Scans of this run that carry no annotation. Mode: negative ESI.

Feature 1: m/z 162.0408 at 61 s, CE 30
strong (>30%): 57.974 114.037 115.920 162.042
medium (5-30%): 61.987 134.006 134.060 135.055
weak (<5%): 56.010 57.040 134.035

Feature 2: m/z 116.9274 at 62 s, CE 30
strong (>30%): 116.927
medium (5-30%): 99.925

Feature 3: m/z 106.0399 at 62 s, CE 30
strong (>30%): 65.013 106.040

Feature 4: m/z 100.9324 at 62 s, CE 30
strong (>30%): 99.925 100.932
weak (<5%): 100.960

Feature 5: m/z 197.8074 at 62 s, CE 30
strong (>30%): 160.841 162.838 197.808
weak (<5%): 57.974

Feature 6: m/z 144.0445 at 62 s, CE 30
strong (>30%): 144.045
weak (<5%): 116.049

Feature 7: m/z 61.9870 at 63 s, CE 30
strong (>30%): 61.987

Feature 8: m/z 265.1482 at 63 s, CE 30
strong (>30%): 265.148
medium (5-30%): 96.959 206.854
weak (<5%): 57.974

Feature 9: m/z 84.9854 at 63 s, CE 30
strong (>30%): 57.974
medium (5-30%): 84.985

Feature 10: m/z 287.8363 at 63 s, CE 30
strong (>30%): 229.861
medium (5-30%): 57.974
weak (<5%): 165.916

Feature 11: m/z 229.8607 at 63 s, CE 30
strong (>30%): 57.974 229.861
medium (5-30%): 165.916

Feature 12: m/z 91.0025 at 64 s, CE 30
strong (>30%): 73.283 85.862 89.252

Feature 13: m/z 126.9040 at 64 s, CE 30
strong (>30%): 126.904
weak (<5%): 53.881

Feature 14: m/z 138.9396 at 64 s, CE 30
strong (>30%): 57.974
weak (<5%): 51.435 80.640 82.547 114.569 121.217

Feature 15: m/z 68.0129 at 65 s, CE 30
strong (>30%): 50.002 68.013
weak (<5%): 65.997

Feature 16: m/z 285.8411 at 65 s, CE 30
strong (>30%): 227.866
medium (5-30%): 57.974
weak (<5%): 163.921

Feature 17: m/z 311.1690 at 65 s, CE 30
strong (>30%): 311.169
weak (<5%): 115.142 141.008 183.012 184.019 229.861 281.046 296.069 304.245

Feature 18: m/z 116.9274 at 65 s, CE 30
strong (>30%): 116.927
medium (5-30%): 99.925

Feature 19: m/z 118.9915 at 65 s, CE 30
strong (>30%): 59.207 64.564 79.050

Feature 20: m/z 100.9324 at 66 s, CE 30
strong (>30%): 100.932
weak (<5%): 73.028

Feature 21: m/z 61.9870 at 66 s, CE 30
strong (>30%): 61.987

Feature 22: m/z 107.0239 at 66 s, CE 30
strong (>30%): 66.007 66.851 76.748 107.024

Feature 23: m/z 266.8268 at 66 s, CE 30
strong (>30%): 208.851
medium (5-30%): 57.974 206.855 223.170

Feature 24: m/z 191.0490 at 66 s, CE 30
strong (>30%): 102.948
medium (5-30%): 57.974 58.958 99.044 111.008 132.867 146.938 147.047
weak (<5%): 85.028 87.007 87.924

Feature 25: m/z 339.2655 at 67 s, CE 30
strong (>30%): 214.181 240.161 339.266
medium (5-30%): 196.170

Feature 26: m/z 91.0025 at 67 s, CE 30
strong (>30%): 68.777 71.923 84.023 85.299

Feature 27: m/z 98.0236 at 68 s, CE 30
strong (>30%): 98.024
medium (5-30%): 56.960 82.927

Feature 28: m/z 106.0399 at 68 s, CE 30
strong (>30%): 106.040
medium (5-30%): 65.013 79.029
weak (<5%): 52.922 58.892

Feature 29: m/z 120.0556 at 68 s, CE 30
strong (>30%): 120.056
medium (5-30%): 61.987
weak (<5%): 81.920 100.972 101.089 116.927

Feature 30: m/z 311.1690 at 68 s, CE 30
strong (>30%): 311.169
weak (<5%): 77.790 183.011

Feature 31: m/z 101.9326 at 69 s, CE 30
strong (>30%): 101.933
medium (5-30%): 99.924
weak (<5%): 59.104 79.631

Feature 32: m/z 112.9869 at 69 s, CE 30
strong (>30%): 68.994 112.987
medium (5-30%): 50.827 57.002

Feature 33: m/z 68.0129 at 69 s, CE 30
strong (>30%): 50.002 68.013
weak (<5%): 65.997

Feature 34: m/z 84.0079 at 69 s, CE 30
strong (>30%): 84.008
medium (5-30%): 55.717

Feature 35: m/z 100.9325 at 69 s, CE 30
strong (>30%): 100.932
weak (<5%): 59.013 62.064 73.028 77.079

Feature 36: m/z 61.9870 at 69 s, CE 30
strong (>30%): 61.987

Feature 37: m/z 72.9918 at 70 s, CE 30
strong (>30%): 72.992
weak (<5%): 59.072

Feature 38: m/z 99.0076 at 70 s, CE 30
strong (>30%): 71.013 99.008
medium (5-30%): 55.018

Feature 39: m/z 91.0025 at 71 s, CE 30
strong (>30%): 58.542 62.623 63.018 75.339 78.757

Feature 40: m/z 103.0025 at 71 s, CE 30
strong (>30%): 75.007

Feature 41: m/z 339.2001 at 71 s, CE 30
strong (>30%): 339.200
weak (<5%): 183.011

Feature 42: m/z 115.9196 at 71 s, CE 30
strong (>30%): 115.920
medium (5-30%): 89.014 99.925

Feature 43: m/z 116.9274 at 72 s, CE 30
strong (>30%): 116.927
medium (5-30%): 59.013 99.925
weak (<5%): 71.013 73.028 87.915

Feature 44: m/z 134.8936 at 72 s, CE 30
strong (>30%): 134.894
weak (<5%): 99.924

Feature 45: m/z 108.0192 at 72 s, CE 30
strong (>30%): 65.997
medium (5-30%): 108.019

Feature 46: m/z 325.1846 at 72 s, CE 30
strong (>30%): 325.184
medium (5-30%): 183.012

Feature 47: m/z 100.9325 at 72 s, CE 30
strong (>30%): 99.925 100.932

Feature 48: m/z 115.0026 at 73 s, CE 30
strong (>30%): 114.933

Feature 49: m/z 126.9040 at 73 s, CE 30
strong (>30%): 126.904
weak (<5%): 126.882 126.927 126.932

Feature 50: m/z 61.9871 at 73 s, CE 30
strong (>30%): 61.987

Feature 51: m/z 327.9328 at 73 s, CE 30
strong (>30%): 126.904

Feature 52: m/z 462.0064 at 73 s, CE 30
strong (>30%): 126.904

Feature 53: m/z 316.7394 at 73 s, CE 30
strong (>30%): 316.739
weak (<5%): 126.904

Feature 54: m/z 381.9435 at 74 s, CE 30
strong (>30%): 126.904
medium (5-30%): 254.775

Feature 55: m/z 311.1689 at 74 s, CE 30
strong (>30%): 311.169
weak (<5%): 183.011

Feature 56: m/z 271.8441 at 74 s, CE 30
strong (>30%): 126.904
medium (5-30%): 144.871 254.817 271.844
weak (<5%): 126.881 170.870

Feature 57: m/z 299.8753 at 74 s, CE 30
strong (>30%): 126.904
medium (5-30%): 216.158 245.880 254.818
weak (<5%): 128.877 243.881

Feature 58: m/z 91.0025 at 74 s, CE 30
strong (>30%): 50.369 50.377 51.064 60.085 66.415 72.107 75.131 84.650

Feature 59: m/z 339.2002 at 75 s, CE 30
strong (>30%): 339.200
weak (<5%): 183.011 184.019

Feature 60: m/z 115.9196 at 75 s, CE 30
strong (>30%): 115.920
medium (5-30%): 64.927 99.925

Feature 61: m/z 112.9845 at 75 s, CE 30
strong (>30%): 68.994
weak (<5%): 112.984

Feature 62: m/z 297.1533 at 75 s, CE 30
strong (>30%): 297.153
weak (<5%): 183.011

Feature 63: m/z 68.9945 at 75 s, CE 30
strong (>30%): 68.994

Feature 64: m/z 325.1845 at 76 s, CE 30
strong (>30%): 325.185
weak (<5%): 183.014 184.019

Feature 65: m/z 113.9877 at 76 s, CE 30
strong (>30%): 68.994 69.998
medium (5-30%): 113.988

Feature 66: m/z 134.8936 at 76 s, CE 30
strong (>30%): 134.894
weak (<5%): 99.924

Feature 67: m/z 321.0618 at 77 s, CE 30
strong (>30%): 221.082 277.072 321.062
medium (5-30%): 68.997 115.003 175.039 177.019 191.034 192.042 203.035 205.050 206.058 207.066 219.030 234.053 247.025 249.077 262.049

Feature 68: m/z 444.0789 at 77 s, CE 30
strong (>30%): 61.987

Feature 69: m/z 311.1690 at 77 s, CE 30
strong (>30%): 311.169
weak (<5%): 183.012 184.020

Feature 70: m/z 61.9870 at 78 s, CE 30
strong (>30%): 61.987

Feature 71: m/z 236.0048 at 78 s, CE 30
strong (>30%): 61.987
medium (5-30%): 79.956

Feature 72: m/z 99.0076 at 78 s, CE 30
strong (>30%): 71.013
medium (5-30%): 99.008

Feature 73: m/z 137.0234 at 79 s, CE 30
strong (>30%): 93.033 137.023

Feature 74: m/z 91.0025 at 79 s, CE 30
strong (>30%): 51.392 62.694 77.884

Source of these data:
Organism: Arabidopsis thaliana
Instrument: Thermo Q Exactive HF hybrid Orbitrap
Method: HILIC amide, negative mode
Material: plant tissue
Dataset: Arabidopsis Nit1 knockout metabolomics
